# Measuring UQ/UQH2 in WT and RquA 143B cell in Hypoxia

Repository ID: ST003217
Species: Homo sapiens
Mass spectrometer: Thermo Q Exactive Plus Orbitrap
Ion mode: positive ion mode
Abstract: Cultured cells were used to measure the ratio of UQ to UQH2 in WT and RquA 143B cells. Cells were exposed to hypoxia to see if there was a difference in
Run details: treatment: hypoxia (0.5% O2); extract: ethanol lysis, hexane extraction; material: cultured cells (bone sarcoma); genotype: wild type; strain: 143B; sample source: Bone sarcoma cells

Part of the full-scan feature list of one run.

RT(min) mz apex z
5.53 729.523 4.9e4 -
5.53 663.685 4.9e4 -
5.53 776.550 4.1e4 -
5.53 605.538 4.0e4 -
5.55 800.566 5.8e4 -
5.55 729.532 4.8e4 -
5.55 776.560 4.7e4 1
5.55 621.632 4.4e4 -
5.56 798.641 5.1e4 -
5.57 824.678 5.0e4 1
5.58 798.668 4.7e4 1
5.58 730.557 4.5e4 -
5.58 740.542 5.9e4 -
5.58 833.578 4.1e4 -
5.59 729.523 5.8e4 -
5.59 666.682 5.3e4 -
5.59 624.606 4.1e4 -
5.60 704.565 6.4e4 -
5.61 602.612 8.1e4 -
5.61 617.640 5.7e4 -
5.61 776.574 5.2e4 -
5.61 659.654 4.4e4 -
5.61 922.765 4.4e4 -
5.61 894.719 4.4e4 -
5.61 698.257 4.3e4 1
5.61 700.659 1.7e5 1
5.61 920.761 4.8e4 -
5.61 861.676 3.8e4 -
5.62 798.665 5.4e4 -
5.62 893.707 4.2e4 -
5.62 638.674 1.0e5 -
5.62 800.568 5.5e4 -
5.62 864.672 4.6e4 -
5.63 642.661 7.9e4 1
5.63 864.655 3.7e4 -
5.64 730.548 5.1e4 -
5.65 921.752 5.6e4 -
5.65 624.617 3.8e4 -
5.65 730.555 4.9e4 -
5.65 897.731 4.3e4 -
5.66 800.568 5.3e4 -
5.67 730.545 4.6e4 -
5.68 770.589 1.5e5 -
5.68 896.736 8.5e4 1
5.68 827.569 5.9e4 -
5.68 617.629 5.8e4 -
5.68 893.707 5.3e4 -
5.68 872.758 4.9e4 -
5.68 917.695 4.5e4 -
5.68 624.608 4.2e4 -
5.68 802.635 3.7e4 -
5.72 870.743 4.0e4 -
5.73 799.541 4.6e4 -
5.74 725.549 3.8e4 -
5.75 704.579 7.2e4 -
5.75 729.531 3.8e4 -
5.76 892.556 1.0e5 1
5.76 605.543 5.6e4 -
5.76 908.539 4.2e4 1
5.76 798.641 6.0e4 -
5.76 764.218 4.3e4 -
5.77 770.609 1.5e5 -
5.77 709.549 6.7e4 -
5.77 624.607 4.3e4 -
5.77 781.153 3.9e4 -
5.77 871.586 1.2e5 -
5.77 835.600 8.7e4 -
5.77 779.144 5.3e4 -
5.77 730.557 4.9e4 -
5.77 691.542 3.7e4 -
5.78 872.586 6.2e4 -
5.80 824.657 5.5e4 -
5.81 717.564 4.1e4 -
5.82 617.641 5.3e4 -
5.82 813.669 4.6e4 -
5.82 724.514 4.1e4 -
5.82 730.543 4.3e4 -
5.82 840.522 4.2e4 -
5.83 790.622 1.8e5 -
5.83 800.595 4.6e4 -
5.83 680.691 9.2e4 1
5.83 824.546 5.0e4 -
5.84 725.553 3.8e4 1
5.87 891.685 5.6e4 -
5.87 799.540 4.7e4 -
5.89 704.565 5.2e4 -
5.89 730.550 4.6e4 -
5.89 824.545 4.3e4 -
5.91 603.530 4.6e4 -
5.91 709.525 3.8e4 -
5.92 603.520 4.3e4 -
5.92 730.556 4.6e4 -
5.92 799.539 3.7e4 -
5.95 749.620 6.0e4 -
5.95 617.642 5.4e4 -
5.96 765.521 1.3e5 -
5.96 800.565 5.1e4 -
5.96 791.538 4.9e4 -
5.97 638.638 5.6e4 -
5.97 802.634 3.8e4 -
